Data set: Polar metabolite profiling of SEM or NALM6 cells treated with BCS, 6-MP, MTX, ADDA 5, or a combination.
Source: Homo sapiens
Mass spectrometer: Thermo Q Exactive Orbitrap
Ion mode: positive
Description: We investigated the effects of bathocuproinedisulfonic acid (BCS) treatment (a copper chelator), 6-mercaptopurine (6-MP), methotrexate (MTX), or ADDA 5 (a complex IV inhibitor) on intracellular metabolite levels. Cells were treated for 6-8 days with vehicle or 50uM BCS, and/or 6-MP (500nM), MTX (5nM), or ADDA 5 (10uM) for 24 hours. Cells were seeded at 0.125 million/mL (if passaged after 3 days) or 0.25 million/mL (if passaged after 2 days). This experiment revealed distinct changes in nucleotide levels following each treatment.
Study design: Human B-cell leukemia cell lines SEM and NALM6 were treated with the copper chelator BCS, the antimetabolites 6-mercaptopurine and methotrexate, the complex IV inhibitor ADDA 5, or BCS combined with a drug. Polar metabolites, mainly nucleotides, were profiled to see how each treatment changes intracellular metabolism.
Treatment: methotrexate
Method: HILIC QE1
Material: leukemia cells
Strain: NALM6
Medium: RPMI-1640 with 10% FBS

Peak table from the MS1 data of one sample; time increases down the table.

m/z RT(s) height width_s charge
152.107 8 6.0e4 9 -
166.071 8 5.0e4 7 -
146.980 10 8.0e4 24 -
100.075 11 6.3e4 15 -
202.043 13 7.6e4 9 -
370.147 13 5.4e4 7 -
191.143 14 6.8e4 19 -
196.133 14 6.2e4 27 -
458.274 14 6.1e4 10 -
222.094 14 5.7e4 15 -
360.237 16 6.9e4 16 -
255.124 16 5.7e4 16 -
746.604 16 4.9e4 16 -
503.230 17 8.4e4 31 -
153.077 20 7.8e5 9 -
81.045 20 6.5e5 9 -
111.066 20 6.0e5 9 -
85.076 20 5.6e5 7 -
124.080 20 4.6e5 6 -
114.066 20 4.3e5 9 -
346.331 20 5.6e4 15 -
211.078 20 5.6e4 12 -
123.079 22 8.8e5 6 -
149.082 22 4.2e5 7 -
82.052 22 3.6e5 6 -
92.034 22 1.4e5 6 -
84.055 22 9.4e4 6 -
523.255 22 7.7e4 22 -
252.105 22 7.4e4 16 -
396.998 22 6.4e4 34 -
368.315 22 6.2e4 16 -
135.055 22 6.1e4 9 -
291.125 22 5.7e4 10 -
88.021 22 5.7e4 15 -
372.346 22 5.0e4 10 -
141.029 23 7.9e4 49 -
609.223 23 5.5e4 18 -
243.056 26 6.4e4 21 -
789.617 26 5.9e4 27 -
75.093 29 7.2e4 18 -
124.080 31 8.0e5 16 -
124.124 31 5.4e5 13 -
124.097 31 3.1e5 9 -
74.060 32 2.3e5 10 -
765.576 32 1.4e5 36 -
154.990 34 1.5e5 15 -
320.177 34 5.7e4 12 -
80.167 34 5.4e4 12 -
188.128 35 6.4e4 19 -
213.087 35 6.2e4 7 -
195.135 37 1.9e5 44 -
98.073 37 1.2e5 9 -
104.107 37 1.2e5 13 -
168.084 37 9.3e4 55 -
170.096 37 7.5e4 25 -
89.034 38 1.2e5 73 -
168.068 38 5.6e4 13 -
182.009 38 4.7e4 6 -
196.119 40 8.2e5 24 1
161.071 40 9.7e4 19 -
191.164 40 8.4e4 24 -
451.258 40 7.9e4 34 -
88.050 40 7.5e4 19 -
113.034 40 5.9e4 15 -
300.216 40 5.1e4 10 -
190.108 40 4.2e4 15 -
114.066 41 9.0e5 15 -
197.103 41 3.2e5 80 -
70.040 41 5.2e4 10 -
124.094 43 6.8e5 9 -
124.096 43 5.7e5 15 -
126.066 43 3.3e5 80 -
124.074 43 2.5e5 13 -
124.071 43 2.3e5 12 -
91.050 43 2.2e5 50 -
84.044 43 1.9e5 63 -
133.060 43 1.5e5 70 -
97.039 43 1.4e5 65 -
278.247 43 1.2e5 34 -
98.047 43 1.1e5 9 -
139.086 43 8.1e4 12 -
156.029 43 7.7e4 27 -
179.027 43 7.4e4 24 -
109.076 43 7.0e4 10 -
144.065 43 7.0e4 24 -
178.050 43 6.7e4 15 -
124.123 44 6.5e5 13 -
82.052 44 3.6e5 13 -
87.055 44 2.8e5 22 -
165.065 44 6.8e4 27 -
105.066 44 6.0e4 10 -
88.021 44 4.1e4 12 -
72.068 46 5.7e5 18 -
124.069 46 2.0e5 13 -
124.106 46 1.9e5 13 -
124.065 46 1.4e5 19 -
171.087 46 1.4e5 54 -
219.135 46 1.0e5 19 -
73.040 46 8.7e4 9 -
143.045 46 8.5e4 40 -
154.122 46 7.6e4 7 -
105.044 46 6.5e4 7 -
176.082 46 5.8e4 15 -
157.072 46 5.6e4 24 -
152.070 47 6.3e4 31 -
553.186 47 6.1e4 27 -
112.050 49 8.1e5 22 -
178.108 49 6.3e5 24 -
166.108 49 5.6e5 80 -
139.073 49 4.2e5 12 -
202.108 49 3.4e5 24 -
115.050 49 2.9e5 33 -
107.060 49 1.8e5 31 -
120.055 49 1.4e5 64 -
124.731 49 1.1e5 13 -
181.990 49 8.5e4 30 -
135.055 49 7.4e4 33 -
95.024 49 7.1e4 7 -
80.049 49 6.9e4 27 -
96.068 49 6.4e4 9 -
266.172 49 6.2e4 13 -
100.076 50 7.2e4 75 -
339.160 53 6.7e4 23 -
192.138 53 6.5e4 21 -
522.199 53 5.9e4 19 -
477.166 53 5.4e4 24 -
320.177 53 5.4e4 10 -
609.222 53 5.0e4 15 -
174.087 54 1.3e5 72 -
157.060 54 9.1e4 21 -
146.092 54 7.7e4 17 -
140.045 54 6.0e4 19 -
451.258 56 1.0e5 30 -
270.115 56 8.0e4 7 -
123.100 56 7.9e4 30 -
436.341 56 7.9e4 29 -
149.055 56 7.7e4 27 -
161.107 56 7.1e4 24 -
357.171 56 5.8e4 14 -
178.050 56 5.1e4 15 -
464.373 57 1.0e5 22 -
476.394 57 9.1e4 21 -
186.148 57 8.3e4 15 -
665.459 57 7.3e4 23 -
399.250 57 6.7e4 19 -
468.241 57 6.0e4 21 -
533.292 59 5.4e5 11 -
448.362 59 2.7e5 14 1
179.081 59 2.1e5 6 -
115.123 59 1.6e5 8 -
180.096 59 1.1e5 75 -
124.039 59 1.1e5 57 -
160.901 59 9.1e4 12 -
181.072 59 8.2e4 23 -
248.091 59 8.0e4 46 -
158.056 59 7.8e4 18 -
158.165 59 7.7e4 23 -
132.077 59 7.6e4 30 -
710.516 59 7.6e4 17 -
175.123 59 7.0e4 15 -
244.154 59 6.2e4 19 -
273.167 59 6.0e4 24 -
136.075 59 6.0e4 18 -
411.377 59 5.8e4 14 -
98.047 59 5.4e4 14 -
170.096 59 5.3e4 14 -
84.055 60 1.6e5 38 -
154.061 60 1.4e5 76 -
186.087 60 1.1e5 75 -
219.135 60 7.8e4 21 -
150.055 60 6.9e4 51 -
300.216 60 6.4e4 24 -
471.269 60 6.1e4 14 -
100.039 62 1.2e5 53 -
245.072 62 8.3e4 6 -
416.263 62 6.2e4 25 -
147.076 64 1.1e5 57 -
141.089 64 9.3e4 26 -
157.060 64 7.1e4 37 -
225.098 64 6.2e4 8 -
72.068 65 7.7e5 14 -
254.084 65 9.8e4 19 -
187.180 65 9.6e4 28 -
159.076 65 9.0e4 39 -
102.074 65 5.2e4 17 -
314.341 67 5.3e4 25 -
139.086 69 1.0e5 20 -
302.245 69 7.2e4 13 -
144.102 69 7.2e4 10 -
209.153 69 6.9e4 34 -
152.047 69 5.1e4 16 -
177.077 70 9.6e4 18 -
327.007 70 8.2e4 31 -
490.418 70 7.1e4 13 -
314.196 70 5.4e4 13 -
549.230 72 8.0e4 16 -
142.122 72 7.4e4 30 -
188.128 72 7.4e4 27 -
74.098 72 5.8e4 10 -
270.115 73 1.0e5 6 -
